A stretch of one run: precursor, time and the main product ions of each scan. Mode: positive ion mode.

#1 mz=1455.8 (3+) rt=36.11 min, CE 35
{"ms2": {"1272.2": 100.0,"1788.8": 75.2}}

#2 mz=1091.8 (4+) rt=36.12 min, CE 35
{"ms2": {"862.6": 31.0,"1010.7": 57.1,"1032.4": 15.2,"1048.7": 17.6,"1059.0": 57.3,"1059.9": 18.0,"1061.6": 100.0,"1063.5": 32.7,"1064.3": 18.4,"1143.5": 46.1,"1279.4": 17.2,"1393.2": 84.2,"1411.7": 46.4,"1565.6": 82.0}}

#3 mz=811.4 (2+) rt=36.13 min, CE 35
{"ms2": {"666.1": 25.4,"680.0": 74.7,"680.9": 11.6,"722.6": 19.3,"728.1": 7.6,"736.6": 100.0,"737.5": 15.8,"788.1": 18.4,"793.6": 8.3,"1065.4": 10.9,"1164.5": 24.9,"1165.5": 14.8,"1221.4": 11.8,"1222.5": 8.3}}

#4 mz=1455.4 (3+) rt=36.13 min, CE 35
{"ms2": {"1314.7": 20.4,"1341.9": 47.2,"1392.5": 79.1,"1438.7": 8.9,"1582.7": 34.3,"1941.7": 70.5,"1970.4": 100.0}}

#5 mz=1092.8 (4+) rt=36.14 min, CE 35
{"ms2": {"1022.3": 30.6,"1059.0": 100.0,"1059.6": 38.6,"1105.5": 37.3,"1143.2": 58.8,"1176.0": 24.0,"1192.0": 37.6,"1192.9": 20.0,"1221.5": 30.3,"1313.9": 64.5,"1362.8": 44.4,"1393.2": 63.0,"1411.9": 25.4,"1467.1": 19.9}}

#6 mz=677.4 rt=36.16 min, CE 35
{"ms2": {"269.4": 18.9,"284.6": 17.7,"303.2": 19.7,"329.2": 17.3,"356.2": 12.2,"403.3": 48.4,"515.5": 8.9,"581.7": 51.6,"617.2": 25.1,"628.4": 12.3,"630.9": 100.0,"633.5": 15.6}}

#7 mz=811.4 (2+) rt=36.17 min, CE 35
{"ms2": {"666.1": 24.4,"680.1": 69.7,"681.0": 11.8,"722.3": 8.2,"723.0": 12.1,"736.6": 100.0,"737.4": 15.0,"788.5": 10.7,"793.2": 7.5,"1065.4": 9.5,"1164.4": 19.3,"1165.4": 14.1,"1221.5": 10.3,"1222.5": 8.4}}

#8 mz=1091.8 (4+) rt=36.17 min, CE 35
{"ms2": {"715.3": 17.0,"735.7": 9.1,"790.2": 17.1,"1011.0": 100.0,"1028.2": 25.9,"1055.7": 11.3,"1056.7": 14.4,"1063.6": 26.2,"1064.7": 7.0,"1066.0": 33.1,"1143.4": 31.0,"1191.7": 35.9,"1453.1": 58.0,"1467.0": 22.3}}

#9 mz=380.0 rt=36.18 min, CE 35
{"ms2": {"310.0": 9.4,"311.1": 40.9,"311.9": 100.0}}

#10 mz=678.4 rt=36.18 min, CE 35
{"ms2": {"262.6": 3.3,"337.5": 7.6,"395.9": 7.9,"465.3": 6.3,"537.3": 100.0,"619.9": 15.6,"623.5": 9.2,"660.7": 6.8}}

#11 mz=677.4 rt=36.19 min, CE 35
{"ms2": {"482.3": 51.8,"616.8": 100.0,"645.4": 62.3}}

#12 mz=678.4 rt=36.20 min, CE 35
{"ms2": {"225.4": 9.3,"291.4": 4.4,"312.3": 4.4,"323.5": 5.1,"337.7": 12.5,"350.2": 4.4,"389.3": 5.8,"444.2": 3.0,"497.3": 9.0,"536.3": 7.0,"537.3": 100.0}}

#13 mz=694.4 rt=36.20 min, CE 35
{"ms2": {"275.3": 85.0,"361.9": 30.7,"497.3": 58.3,"549.3": 60.5,"666.1": 100.0,"676.2": 48.0}}

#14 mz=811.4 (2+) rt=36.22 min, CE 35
{"ms2": {"666.0": 33.3,"680.0": 100.0,"681.1": 16.4,"722.6": 24.3,"736.3": 82.3,"737.0": 85.2,"788.1": 26.4,"793.1": 12.5,"1065.5": 11.5,"1066.5": 8.8,"1164.4": 31.4,"1165.5": 19.3,"1221.5": 14.2,"1222.5": 12.2}}

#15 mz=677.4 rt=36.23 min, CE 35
{"ms2": {"328.4": 100.0,"515.3": 79.4,"602.2": 56.6,"617.1": 64.3}}

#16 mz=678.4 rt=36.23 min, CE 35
{"ms2": {"227.3": 3.2,"326.5": 3.5,"362.8": 4.2,"458.2": 14.6,"489.5": 3.7,"491.3": 5.0,"498.5": 3.7,"537.4": 100.0,"617.2": 5.9,"622.7": 24.4,"660.0": 19.3}}

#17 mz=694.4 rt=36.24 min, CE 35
{"ms2": {"359.2": 11.9,"463.3": 15.2,"582.5": 41.6,"596.7": 33.3,"599.5": 16.9,"629.9": 30.7,"658.5": 22.1,"664.3": 41.6,"676.5": 100.0}}

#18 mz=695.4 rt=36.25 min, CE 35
{"ms2": {"231.4": 5.8,"244.2": 18.3,"292.5": 15.6,"335.3": 27.6,"336.3": 8.7,"353.6": 39.6,"432.6": 8.0,"498.1": 25.6,"515.1": 23.9,"515.8": 6.5,"597.6": 34.9,"660.2": 100.0,"677.4": 32.3,"678.4": 8.0}}

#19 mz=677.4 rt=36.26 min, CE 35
{"ms2": {"325.3": 58.3,"409.5": 52.6,"465.8": 100.0,"617.4": 58.2}}

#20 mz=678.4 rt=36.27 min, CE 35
{"ms2": {"285.7": 18.1,"314.0": 9.4,"336.1": 5.6,"339.4": 6.6,"354.1": 13.6,"387.3": 10.7,"430.8": 7.0,"485.4": 4.5,"498.4": 4.7,"537.3": 100.0,"537.9": 8.5,"566.1": 9.6,"645.6": 7.9}}

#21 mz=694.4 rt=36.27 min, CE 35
{"ms2": {"280.5": 47.2,"282.2": 26.8,"317.1": 31.3,"344.1": 17.7,"411.2": 24.6,"467.4": 58.6,"483.5": 100.0}}

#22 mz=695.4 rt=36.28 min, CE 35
{"ms2": {"307.0": 17.6,"318.4": 13.6,"336.2": 29.0,"344.3": 26.4,"354.3": 38.5,"359.2": 36.6,"367.1": 17.6,"444.4": 23.1,"498.0": 100.0,"515.1": 27.5,"515.8": 33.7,"597.5": 39.8,"641.1": 18.3,"660.0": 60.7}}

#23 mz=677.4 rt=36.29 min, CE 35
{"ms2": {"349.6": 52.6,"461.1": 81.2,"513.9": 100.0}}

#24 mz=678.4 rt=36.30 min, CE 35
{"ms2": {"241.2": 12.0,"273.1": 5.5,"281.3": 5.7,"337.7": 11.9,"364.9": 27.0,"449.9": 5.7,"519.6": 15.1,"537.3": 100.0,"616.6": 38.8,"633.4": 22.9,"650.5": 4.5,"659.6": 6.9,"660.3": 8.6,"661.0": 15.5}}

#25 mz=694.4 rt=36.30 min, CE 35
{"ms2": {"353.3": 53.4,"514.7": 47.7,"676.3": 100.0}}

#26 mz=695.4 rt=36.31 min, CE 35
{"ms2": {"319.2": 100.0,"360.1": 52.8,"448.9": 73.5,"512.0": 68.3,"534.9": 54.9,"543.1": 37.8,"596.2": 41.2,"667.3": 69.9,"677.1": 49.3}}

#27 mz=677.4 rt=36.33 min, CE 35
{"ms2": {"433.4": 100.0,"559.0": 51.6,"579.6": 80.7,"616.1": 27.1,"617.1": 15.1}}

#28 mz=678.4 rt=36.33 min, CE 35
{"ms2": {"285.1": 6.5,"337.6": 3.7,"392.1": 17.5,"480.2": 3.2,"520.8": 5.4,"537.3": 100.0,"565.4": 10.4,"616.3": 12.8}}

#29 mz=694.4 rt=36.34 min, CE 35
{"ms2": {"222.6": 100.0,"253.3": 17.3,"340.2": 52.3,"509.8": 21.9,"578.6": 15.5,"581.9": 14.1,"596.4": 70.8,"609.8": 23.4,"677.3": 75.9}}

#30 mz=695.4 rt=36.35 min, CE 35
{"ms2": {"359.1": 10.6,"484.1": 15.4,"566.4": 17.0,"597.4": 100.0,"614.2": 71.6,"649.5": 21.7,"667.5": 9.5,"676.6": 23.1}}

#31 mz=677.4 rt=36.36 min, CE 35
{"ms2": {"434.2": 100.0,"489.1": 28.9,"515.0": 28.4,"559.5": 53.2,"597.6": 50.3,"634.4": 65.1,"649.6": 18.8,"659.3": 45.6}}

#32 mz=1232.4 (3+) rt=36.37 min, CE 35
{"ms2": {"835.5": 10.9,"1047.9": 23.5,"1086.6": 31.6,"1153.7": 12.0,"1308.2": 12.0,"1349.5": 15.1,"1366.6": 100.0,"1415.9": 15.0,"1416.5": 21.2,"1422.4": 11.2,"1432.1": 14.1,"1489.6": 97.9,"1595.1": 14.3,"1638.9": 21.0}}

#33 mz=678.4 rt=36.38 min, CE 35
{"ms2": {"209.0": 12.3,"257.2": 13.0,"329.4": 17.1,"355.3": 17.1,"413.5": 10.7,"451.4": 5.8,"519.3": 5.8,"537.4": 100.0,"650.4": 11.7,"659.4": 13.9}}

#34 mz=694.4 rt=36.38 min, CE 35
{"ms2": {"261.6": 25.7,"266.6": 12.5,"277.3": 10.9,"279.2": 14.3,"299.7": 15.8,"353.3": 56.6,"504.2": 17.5,"563.2": 21.8,"595.5": 14.5,"609.2": 77.9,"623.5": 17.5,"633.4": 31.8,"658.8": 100.0,"676.6": 31.7}}

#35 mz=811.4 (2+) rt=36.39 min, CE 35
{"ms2": {"665.8": 11.0,"666.5": 13.0,"679.8": 34.2,"680.5": 37.1,"722.6": 15.3,"736.6": 100.0,"737.5": 9.6,"787.8": 7.4,"788.5": 10.3,"1065.4": 8.5,"1164.5": 18.4,"1165.5": 13.1,"1221.5": 11.1,"1222.5": 7.6}}

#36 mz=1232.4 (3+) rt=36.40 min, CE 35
{"ms2": {"947.1": 18.6,"1087.0": 16.3,"1087.9": 15.9,"1187.7": 17.0,"1211.9": 86.6,"1308.6": 17.3,"1366.5": 100.0,"1367.4": 21.9,"1407.5": 16.7,"1416.5": 87.6,"1490.2": 33.2,"1630.0": 16.6,"1638.5": 58.1,"1677.1": 17.4}}

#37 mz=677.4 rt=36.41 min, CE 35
{"ms2": {"284.0": 56.0,"374.3": 73.5,"617.1": 82.1,"641.3": 100.0}}

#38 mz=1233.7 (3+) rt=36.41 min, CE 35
{"ms2": {"700.1": 9.6,"865.2": 6.3,"964.1": 7.8,"1092.7": 27.4,"1093.4": 10.6,"1212.0": 15.2,"1212.8": 13.1,"1366.4": 42.6,"1367.2": 58.9,"1416.1": 20.1,"1416.9": 26.1,"1490.1": 100.0,"1638.1": 9.1,"1638.9": 19.7}}

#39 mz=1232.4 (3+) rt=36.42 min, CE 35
{"ms2": {"393.1": 37.1,"553.5": 73.7,"847.7": 61.0,"907.6": 20.1,"963.9": 24.5,"1298.6": 100.0,"1307.4": 71.7,"1366.1": 53.0,"1451.4": 53.3,"1489.5": 90.4,"1579.4": 58.6,"1638.5": 62.8}}

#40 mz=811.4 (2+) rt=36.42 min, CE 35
{"ms2": {"665.8": 23.2,"666.5": 20.4,"680.1": 100.0,"681.0": 15.2,"722.6": 27.8,"736.3": 85.8,"737.0": 84.9,"788.0": 24.9,"793.2": 12.6,"1065.4": 16.0,"1164.5": 27.6,"1165.5": 23.0,"1221.5": 17.5,"1222.5": 11.2}}

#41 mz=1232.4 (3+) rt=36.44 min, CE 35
{"ms2": {"718.2": 6.9,"865.1": 8.4,"1092.8": 14.4,"1183.5": 10.5,"1212.0": 10.6,"1358.7": 6.7,"1366.3": 100.0,"1367.2": 15.3,"1416.4": 14.5,"1489.5": 43.2,"1490.1": 7.8,"1629.7": 5.8,"1638.1": 38.5,"1638.9": 10.7}}

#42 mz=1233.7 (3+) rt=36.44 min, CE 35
{"ms2": {"700.1": 13.3,"865.0": 9.0,"1092.8": 44.7,"1126.8": 7.2,"1184.1": 9.1,"1212.3": 34.6,"1366.4": 53.1,"1367.3": 73.5,"1416.4": 36.0,"1417.2": 14.0,"1489.5": 43.5,"1490.4": 100.0,"1638.1": 10.8,"1638.9": 15.8}}

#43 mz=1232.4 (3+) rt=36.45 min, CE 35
{"ms2": {"431.3": 6.5,"539.4": 9.6,"673.2": 23.4,"787.8": 11.6,"802.3": 17.1,"860.0": 36.5,"1036.3": 7.7,"1085.4": 9.4,"1193.4": 12.6,"1211.6": 13.4,"1366.4": 100.0,"1489.2": 24.1,"1550.3": 7.3,"1638.5": 10.8}}

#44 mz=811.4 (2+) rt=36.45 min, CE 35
{"ms2": {"666.1": 21.4,"680.1": 65.0,"681.0": 10.8,"722.6": 16.9,"727.9": 6.4,"736.6": 100.0,"737.5": 14.6,"787.8": 9.3,"788.5": 11.0,"1065.5": 8.6,"1164.5": 20.2,"1165.5": 16.4,"1221.5": 8.7,"1222.5": 7.9}}

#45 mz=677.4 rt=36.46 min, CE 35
{"ms2": {"255.2": 9.5,"394.1": 18.9,"398.5": 43.7,"403.2": 24.1,"515.4": 56.1,"576.4": 9.5,"588.7": 22.5,"617.2": 100.0}}

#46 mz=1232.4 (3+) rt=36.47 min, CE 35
{"ms2": {"836.3": 15.1,"865.2": 31.7,"911.5": 18.2,"1078.0": 14.2,"1136.1": 22.0,"1211.8": 32.8,"1308.0": 33.0,"1366.4": 100.0,"1416.1": 53.5,"1431.2": 27.9,"1489.5": 43.6,"1490.5": 29.1,"1638.0": 49.4,"1638.8": 14.9}}

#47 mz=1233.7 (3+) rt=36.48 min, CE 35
{"ms2": {"699.9": 13.9,"965.2": 10.0,"1092.5": 36.8,"1093.3": 11.5,"1211.8": 24.1,"1212.5": 18.0,"1366.0": 15.0,"1366.9": 100.0,"1367.7": 24.1,"1416.7": 21.9,"1490.0": 90.5,"1490.7": 20.2,"1638.3": 14.9,"1639.1": 15.0}}

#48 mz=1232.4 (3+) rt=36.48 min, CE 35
{"ms2": {"349.3": 23.5,"865.2": 27.6,"1069.7": 14.8,"1366.6": 29.4,"1406.5": 23.6,"1415.9": 100.0,"1489.3": 52.8,"1580.3": 13.6,"1711.0": 43.1}}

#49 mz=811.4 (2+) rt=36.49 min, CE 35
{"ms2": {"666.1": 20.9,"680.1": 75.9,"680.9": 11.3,"723.0": 13.7,"736.6": 100.0,"737.4": 22.1,"787.7": 8.9,"788.5": 13.4,"793.1": 7.4,"1065.4": 9.2,"1164.5": 21.2,"1165.5": 14.6,"1221.5": 10.6,"1222.6": 7.1}}

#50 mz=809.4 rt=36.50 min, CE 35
{"ms2": {"379.1": 10.0,"664.9": 12.8,"679.0": 34.8,"680.3": 14.8,"697.3": 11.5,"699.3": 12.3,"721.4": 28.1,"735.3": 32.9,"764.5": 11.3,"780.4": 100.0,"781.5": 44.6,"790.2": 15.3,"791.3": 44.0,"792.4": 18.0}}

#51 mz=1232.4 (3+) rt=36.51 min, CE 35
{"ms2": {"421.1": 12.2,"700.5": 13.7,"865.1": 9.0,"1077.0": 25.7,"1092.7": 10.5,"1183.6": 9.9,"1211.8": 30.0,"1366.5": 100.0,"1416.1": 34.2,"1431.5": 10.4,"1489.2": 47.4,"1489.8": 25.1,"1589.5": 9.3,"1638.3": 25.0}}

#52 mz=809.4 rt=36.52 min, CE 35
{"ms2": {"664.9": 31.8,"678.7": 65.4,"680.4": 26.6,"697.5": 23.2,"698.4": 12.4,"721.3": 15.8,"735.5": 66.7,"774.3": 18.8,"780.3": 100.0,"781.5": 43.2,"787.1": 25.6,"790.7": 13.9,"791.5": 32.0,"792.4": 20.7}}

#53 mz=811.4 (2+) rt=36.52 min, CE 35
{"ms2": {"666.1": 37.7,"679.8": 50.7,"680.5": 69.8,"722.6": 27.7,"727.9": 15.2,"736.2": 69.0,"737.0": 100.0,"788.1": 20.0,"1065.4": 10.4,"1066.5": 9.2,"1164.5": 30.5,"1165.5": 22.3,"1221.5": 17.0,"1222.5": 13.1}}

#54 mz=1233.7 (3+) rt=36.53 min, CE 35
{"ms2": {"700.1": 12.0,"865.0": 7.0,"964.1": 10.5,"1092.7": 37.5,"1211.8": 10.4,"1212.6": 18.0,"1366.4": 40.6,"1367.2": 69.4,"1416.1": 14.0,"1416.8": 18.8,"1489.1": 7.4,"1489.9": 100.0,"1490.8": 16.3,"1638.5": 20.7}}

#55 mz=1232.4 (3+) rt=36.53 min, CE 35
{"ms2": {"584.3": 35.7,"728.4": 22.4,"889.4": 11.5,"1307.7": 74.9,"1415.9": 100.0,"1489.3": 13.8,"1701.4": 60.1,"1768.0": 22.1}}

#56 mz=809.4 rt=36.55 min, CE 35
{"ms2": {"396.1": 12.4,"567.5": 5.9,"664.7": 9.6,"665.5": 6.7,"678.8": 44.7,"680.2": 27.3,"681.3": 13.2,"697.3": 13.9,"721.5": 26.7,"735.2": 26.7,"735.9": 7.5,"780.4": 100.0,"781.4": 29.9,"791.3": 42.3}}

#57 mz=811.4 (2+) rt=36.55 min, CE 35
{"ms2": {"666.0": 21.5,"680.1": 59.7,"681.0": 10.8,"722.6": 16.8,"736.5": 100.0,"737.4": 12.9,"787.8": 8.6,"788.5": 8.7,"793.1": 8.7,"1065.4": 9.5,"1164.5": 20.0,"1165.4": 12.5,"1221.5": 10.6,"1222.6": 6.3}}

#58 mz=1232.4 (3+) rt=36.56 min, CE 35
{"ms2": {"427.1": 11.6,"865.1": 19.6,"908.5": 15.2,"911.1": 22.7,"964.2": 34.6,"976.9": 25.0,"1092.1": 29.7,"1141.6": 16.6,"1330.1": 15.9,"1366.0": 100.0,"1489.2": 79.7,"1629.4": 20.4,"1637.7": 28.6,"1727.5": 14.0}}

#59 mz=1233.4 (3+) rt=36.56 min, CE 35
{"ms2": {"700.1": 14.5,"865.0": 15.4,"964.0": 14.0,"1077.3": 13.5,"1092.5": 37.9,"1212.1": 29.6,"1365.9": 16.0,"1366.5": 89.0,"1367.2": 23.7,"1415.6": 21.5,"1416.2": 30.8,"1489.1": 21.9,"1489.8": 100.0,"1638.1": 39.6}}

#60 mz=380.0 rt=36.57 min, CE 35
{"ms2": {"310.1": 8.6,"311.1": 31.3,"311.9": 100.0}}

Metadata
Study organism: Spinacia oleracea
Mass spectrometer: LTQ-FT (Thermo Fisher Scientific)
Run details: cultivar: Kanaji; organism: Spinacia oleracea; treatment: normal film; tissue: leaf
